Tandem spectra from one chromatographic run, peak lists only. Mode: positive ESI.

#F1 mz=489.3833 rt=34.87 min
	379.1577 | 97
	397.1583 | 87
	413.2689 | 80
	415.1845 | 113
	423.3093 | 143
	431.3322 | 152
	433.1887 | 867
	434.1935 | 221
	435.1841 | 76
	451.2007 | 310
	452.1979 | 80
	457.3629 | 159
	487.3722 | 533
	489.3866 | 999

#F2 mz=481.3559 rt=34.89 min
	385.1824 | 41
	421.3444 | 69
	423.3541 | 69
	449.3397 | 231
	450.3412 | 35
	451.3423 | 161
	463.3537 | 279
	464.3510 | 100
	465.1637 | 57
	465.3511 | 35
	467.3521 | 45
	469.3582 | 43
	479.3691 | 183
	481.3600 | 999

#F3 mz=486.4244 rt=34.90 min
	350.8906 | 121
	379.1669 | 173
	397.1689 | 90
	407.3538 | 116
	415.1874 | 248
	425.3701 | 142
	433.1931 | 999
	451.2055 | 422
	451.3440 | 152
	452.3511 | 176
	453.3195 | 109
	457.3443 | 132
	459.2263 | 103
	484.3808 | 325

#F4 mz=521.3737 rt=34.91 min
	327.2521 | 63
	349.2390 | 41
	355.2823 | 124
	377.2626 | 112
	385.1776 | 578
	386.1790 | 111
	387.1830 | 52
	433.1944 | 100
	451.1983 | 62
	453.1669 | 43
	475.1834 | 47
	493.1999 | 92
	519.4310 | 97
	521.3801 | 999

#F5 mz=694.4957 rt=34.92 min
	95.0805 | 29
	103.0736 | 27
	288.9212 | 39
	385.1708 | 61
	509.4217 | 21
	553.4775 | 999
	554.4824 | 457
	555.4800 | 53
	677.5101 | 23
	691.5227 | 63
	691.9628 | 22
	692.1483 | 28
	692.5406 | 108
	692.9540 | 25

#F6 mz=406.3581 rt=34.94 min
	91.0543 | 9
	301.1496 | 11
	313.1949 | 12
	317.1552 | 9
	329.1812 | 33
	330.1551 | 9
	331.2163 | 10
	339.2280 | 8
	341.2123 | 35
	342.2230 | 10
	359.2179 | 8
	362.2849 | 11
	404.3257 | 28
	406.3602 | 999

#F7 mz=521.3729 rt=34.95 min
	349.2351 | 45
	355.2799 | 92
	377.2605 | 70
	378.2607 | 35
	385.1778 | 417
	386.1813 | 70
	433.1945 | 67
	451.2035 | 34
	453.1651 | 43
	475.1900 | 46
	493.1953 | 78
	518.4592 | 48
	519.4241 | 77
	521.3794 | 999

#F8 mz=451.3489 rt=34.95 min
	385.1758 | 871
	386.1752 | 129
	403.1867 | 23
	419.3398 | 32
	449.3489 | 746
	451.3462 | 999

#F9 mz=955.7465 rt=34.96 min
	309.2702 | 151
	321.2422 | 105
	385.1761 | 209
	486.3263 | 116
	527.2818 | 101
	657.5118 | 417
	658.5073 | 999
	659.5153 | 221
	744.9941 | 95
	778.5620 | 101
	821.5815 | 131
	889.6558 | 108
	890.0859 | 98
	955.7588 | 257

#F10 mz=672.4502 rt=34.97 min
	95.0842 | 30
	120.9637 | 122
	385.1803 | 45
	469.1296 | 29
	509.4540 | 44
	531.4312 | 55
	629.4072 | 176
	630.4217 | 40
	669.4804 | 44
	669.9264 | 33
	670.4825 | 78
	670.5775 | 56
	670.9379 | 35
	672.4584 | 999

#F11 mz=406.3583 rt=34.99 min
	313.2058 | 6
	329.1645 | 30
	330.1795 | 5
	331.2239 | 9
	341.2230 | 7
	359.2126 | 5
	404.3365 | 18
	406.3629 | 999

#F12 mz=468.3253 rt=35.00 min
	390.3681 | 109
	393.3019 | 58
	395.3194 | 119
	401.1577 | 152
	407.3842 | 73
	422.3303 | 680
	423.3425 | 173
	435.3286 | 56
	440.3395 | 999
	441.3421 | 233
	458.3438 | 136
	465.3768 | 76
	466.3698 | 290
	466.5416 | 54

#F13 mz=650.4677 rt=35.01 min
	385.1741 | 154
	433.1847 | 59
	469.3605 | 46
	509.4525 | 999
	510.4548 | 420
	511.4706 | 54
	515.1407 | 118
	583.1315 | 131
	584.1321 | 48
	647.5104 | 201
	648.1758 | 80
	648.5005 | 218
	648.9167 | 45
	650.4703 | 233

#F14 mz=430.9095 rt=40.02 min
	90.9792 | 21
	158.9641 | 999
	159.9672 | 27
	176.9797 | 34
	294.9346 | 240
	295.1599 | 27
	311.2990 | 188
	312.2911 | 72
	313.3116 | 31
	353.2408 | 31
	396.2371 | 21
	429.3178 | 540

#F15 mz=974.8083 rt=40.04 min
	158.9669 | 433
	317.0732 | 186
	430.9164 | 999
	431.9133 | 419
	432.9292 | 193
	452.8397 | 150
	566.8765 | 236
	567.8859 | 175
	592.9271 | 147
	628.8470 | 165
	652.0518 | 193
	703.8681 | 143
	838.8152 | 236
	897.7408 | 147

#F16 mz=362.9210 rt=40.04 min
	98.9814 | 330
	267.0903 | 238
	269.3271 | 211
	276.1436 | 254
	283.1693 | 232
	286.1371 | 259
	301.1806 | 281
	305.1369 | 238
	308.9638 | 248
	328.2228 | 248
	349.2363 | 200
	350.0440 | 232
	361.2182 | 999
	361.3269 | 481

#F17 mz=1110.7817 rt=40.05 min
	158.9629 | 357
	174.9507 | 98
	261.0234 | 96
	321.1567 | 92
	354.9072 | 146
	425.9009 | 92
	430.9117 | 999
	431.9061 | 202
	566.8843 | 413
	572.8298 | 94
	702.8605 | 309
	838.8347 | 565
	842.7944 | 98
	919.6168 | 94

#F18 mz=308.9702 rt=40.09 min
	95.0817 | 89
	100.9986 | 999
	105.0657 | 98
	121.0261 | 182
	134.0960 | 102
	136.9678 | 173
	144.0526 | 165
	149.0210 | 320
	160.0849 | 97
	174.0671 | 89
	192.0472 | 104
	266.9771 | 98
	277.1400 | 84
	307.1867 | 373

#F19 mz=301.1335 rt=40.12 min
	84.9571 | 771
	91.0500 | 632
	97.0650 | 557
	98.0473 | 481
	108.0345 | 493
	123.0790 | 468
	130.0582 | 518
	134.0606 | 481
	145.0554 | 481
	146.1014 | 531
	167.1416 | 531
	176.9856 | 443
	271.3069 | 696
	299.2485 | 999

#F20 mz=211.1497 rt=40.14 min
	91.0499 | 192
	93.0630 | 109
	95.0797 | 734
	97.0580 | 125
	98.0521 | 193
	105.0664 | 194
	107.0911 | 108
	109.0992 | 688
	114.0871 | 548
	115.0523 | 999
	116.0562 | 134
	123.1128 | 212
	138.1253 | 224
	140.0493 | 128

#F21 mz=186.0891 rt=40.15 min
	100.9974 | 44
	105.0308 | 67
	107.0715 | 65
	109.0270 | 104
	110.0636 | 999
	112.0750 | 55
	113.0450 | 70
	114.0904 | 61
	115.0552 | 57
	118.0814 | 50
	123.1136 | 63
	126.0359 | 136
	128.0522 | 65
	144.0764 | 96

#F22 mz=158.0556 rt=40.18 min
	102.0047 | 86
	103.0493 | 288
	104.0565 | 79
	115.0487 | 363
	128.0655 | 115
	130.0610 | 999
	132.0733 | 104

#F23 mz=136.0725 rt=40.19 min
	91.0471 | 385
	93.9689 | 91
	118.0600 | 229
	120.0437 | 999
	123.0613 | 248
	133.8631 | 65

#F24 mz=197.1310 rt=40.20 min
	91.0592 | 484
	98.0503 | 589
	99.9963 | 494
	100.0801 | 505
	101.9328 | 505
	103.0628 | 473
	104.0441 | 484
	109.0927 | 999
	110.0715 | 673
	110.9915 | 558
	118.0626 | 568
	123.1166 | 505
	127.9899 | 558
	197.1299 | 778

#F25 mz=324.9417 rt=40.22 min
	96.0401 | 337
	103.0491 | 346
	104.9993 | 212
	105.0669 | 999
	112.0340 | 225
	120.0805 | 411
	122.0951 | 692
	131.0654 | 246
	152.9445 | 493
	158.0161 | 229
	164.1091 | 359
	170.9620 | 290
	279.1699 | 225
	323.1795 | 225

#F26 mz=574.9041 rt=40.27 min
	100.9946 | 177
	298.1540 | 119
	324.8781 | 135
	329.1596 | 243
	365.3475 | 124
	373.0624 | 131
	383.8844 | 142
	393.2943 | 354
	402.9031 | 131
	413.2575 | 999
	450.9649 | 124
	496.2649 | 124
	500.2640 | 122
	573.1622 | 124

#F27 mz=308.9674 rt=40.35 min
	93.0658 | 78
	100.0760 | 71
	101.0013 | 999
	105.0693 | 80
	107.0871 | 118
	108.0559 | 95
	121.0351 | 225
	136.9739 | 173
	144.0490 | 75
	149.0210 | 332
	153.8883 | 67
	154.9949 | 108
	172.9893 | 71
	213.1590 | 68

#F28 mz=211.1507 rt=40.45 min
	93.0640 | 257
	95.0773 | 962
	96.0872 | 154
	98.0533 | 374
	105.0692 | 142
	107.0813 | 157
	109.0992 | 839
	114.0875 | 411
	115.0521 | 999
	123.1182 | 247
	138.1283 | 447
	140.0455 | 345
	141.0480 | 231
	211.1479 | 142

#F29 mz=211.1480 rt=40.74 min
	91.0493 | 259
	95.0817 | 494
	97.0631 | 148
	98.0560 | 418
	105.0643 | 157
	107.0836 | 207
	109.0970 | 604
	114.0861 | 526
	115.0538 | 999
	123.1151 | 148
	127.0836 | 166
	138.1317 | 155
	140.0501 | 234
	169.0726 | 147

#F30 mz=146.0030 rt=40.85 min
	105.0392 | 89
	112.0188 | 538
	112.1052 | 27
	113.0312 | 999
	114.0322 | 350
	115.0178 | 162
	117.0315 | 91
	126.0336 | 255
	128.0294 | 97
	144.0485 | 399

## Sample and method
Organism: Streptomyces
MS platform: GCT
Study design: Streptomyces isolates were obtained from marine sponges around an island and profiled by mass spectrometry. The runs are four different isolates without replicates or a designed comparison.
Material: bacterial culture isolated from marine sponge
Setting: marine sponge-associated
Dataset: Streptomyces from around Sabang island
